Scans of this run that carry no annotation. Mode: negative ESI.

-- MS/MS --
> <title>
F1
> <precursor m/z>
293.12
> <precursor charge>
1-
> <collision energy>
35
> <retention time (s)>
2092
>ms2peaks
130.94 [999]
275.14 [81]
100.99 [76]
173.13 [57]
203.00 [48]
113.00 [47]
249.29 [41]
119.09 [35]
88.94 [30]
142.98 [24]
178.91 [21]

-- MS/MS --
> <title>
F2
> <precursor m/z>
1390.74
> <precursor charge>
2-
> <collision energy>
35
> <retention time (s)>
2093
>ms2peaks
1300.65 [999]
1228.66 [430]
1301.30 [360]
1309.53 [304]
1291.76 [227]
1270.67 [145]
1264.69 [135]
1369.21 [108]
1345.66 [85]
1337.14 [67]
1261.89 [51]
1250.02 [47]
1935.10 [46]
1229.36 [42]

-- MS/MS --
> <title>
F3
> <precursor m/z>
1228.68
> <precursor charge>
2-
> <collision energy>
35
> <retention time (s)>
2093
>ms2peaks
1971.97 [999]
1211.69 [809]
923.42 [797]
1970.87 [764]
969.55 [718]
1515.75 [612]
1516.77 [582]
1208.26 [562]
468.30 [473]
1873.85 [457]
1102.52 [422]
1058.49 [360]
924.65 [324]
1207.58 [307]

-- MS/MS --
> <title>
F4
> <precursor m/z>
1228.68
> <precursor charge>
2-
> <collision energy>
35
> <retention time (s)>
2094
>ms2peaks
1970.93 [999]
1515.72 [628]
1207.66 [607]
969.74 [590]
1211.74 [397]
1199.34 [360]
923.51 [359]
1211.08 [325]
1873.97 [314]
1205.99 [303]
1163.17 [285]
1101.95 [284]
468.35 [278]
1971.92 [268]

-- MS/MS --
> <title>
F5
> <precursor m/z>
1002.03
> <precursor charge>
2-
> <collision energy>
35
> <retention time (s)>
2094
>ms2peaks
983.77 [999]
859.56 [549]
972.71 [360]
984.62 [349]
970.65 [302]
941.77 [292]
853.36 [245]
1666.94 [240]
829.06 [234]
904.79 [232]
751.24 [195]
957.67 [190]
986.84 [186]
1896.99 [173]

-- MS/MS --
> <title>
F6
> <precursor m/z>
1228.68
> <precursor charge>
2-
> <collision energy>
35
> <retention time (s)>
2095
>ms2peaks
1970.98 [999]
1207.81 [809]
1971.93 [722]
923.43 [679]
1515.75 [605]
969.77 [570]
1211.84 [541]
1102.27 [446]
1058.22 [428]
1163.41 [373]
924.43 [320]
1874.96 [310]
1873.92 [289]
468.37 [285]

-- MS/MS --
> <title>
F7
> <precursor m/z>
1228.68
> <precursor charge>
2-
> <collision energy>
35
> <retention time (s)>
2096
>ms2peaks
1971.88 [999]
1211.87 [805]
1970.89 [800]
923.52 [679]
1207.94 [570]
1515.64 [514]
969.84 [474]
1102.35 [464]
1874.97 [434]
1516.73 [366]
1972.93 [352]
468.32 [337]
1873.97 [315]
1058.33 [311]

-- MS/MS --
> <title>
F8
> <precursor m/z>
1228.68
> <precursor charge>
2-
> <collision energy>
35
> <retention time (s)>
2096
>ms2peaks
1970.93 [999]
923.58 [604]
969.65 [548]
1515.72 [537]
1207.62 [497]
1211.35 [446]
1873.89 [344]
1163.12 [272]
1058.27 [254]
1102.06 [244]
1953.98 [204]
1106.54 [190]
1210.31 [183]
468.37 [169]

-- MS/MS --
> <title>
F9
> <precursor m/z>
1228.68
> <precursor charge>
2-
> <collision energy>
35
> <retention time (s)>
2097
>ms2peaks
1972.00 [999]
1208.34 [837]
923.50 [674]
1211.89 [663]
1102.52 [425]
1972.99 [417]
924.48 [400]
970.01 [394]
1516.70 [391]
468.23 [350]
1058.69 [280]
1163.73 [278]
1875.00 [273]
1970.95 [270]

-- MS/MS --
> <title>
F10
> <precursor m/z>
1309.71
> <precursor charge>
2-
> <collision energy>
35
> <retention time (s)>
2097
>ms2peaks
1228.77 [999]
1264.81 [407]
1255.65 [41]
1279.88 [33]
1249.67 [31]
1220.16 [22]
1285.79 [21]
1256.40 [20]
1247.29 [20]

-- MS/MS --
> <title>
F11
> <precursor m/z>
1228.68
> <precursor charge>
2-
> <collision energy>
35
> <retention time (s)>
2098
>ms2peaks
1970.90 [999]
923.42 [881]
1207.88 [857]
1971.91 [741]
1211.77 [715]
969.87 [555]
1515.77 [494]
1102.34 [490]
1058.27 [433]
1163.38 [341]
1211.04 [337]
1516.71 [331]
468.33 [329]
1874.03 [315]

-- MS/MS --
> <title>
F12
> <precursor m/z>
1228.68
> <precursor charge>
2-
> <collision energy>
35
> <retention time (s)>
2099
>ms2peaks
1970.86 [999]
1211.58 [714]
923.46 [671]
1515.74 [644]
1207.59 [576]
969.58 [530]
1873.83 [429]
468.40 [347]
1971.96 [329]
1102.05 [323]
1198.97 [206]
1960.09 [187]
1150.61 [176]
1163.16 [176]

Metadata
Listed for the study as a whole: food metagenome, blank sample
Mass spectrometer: LTQ-FT (Thermo Fisher Scientific)
Run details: food: Bread; organism: food metagenome
Study: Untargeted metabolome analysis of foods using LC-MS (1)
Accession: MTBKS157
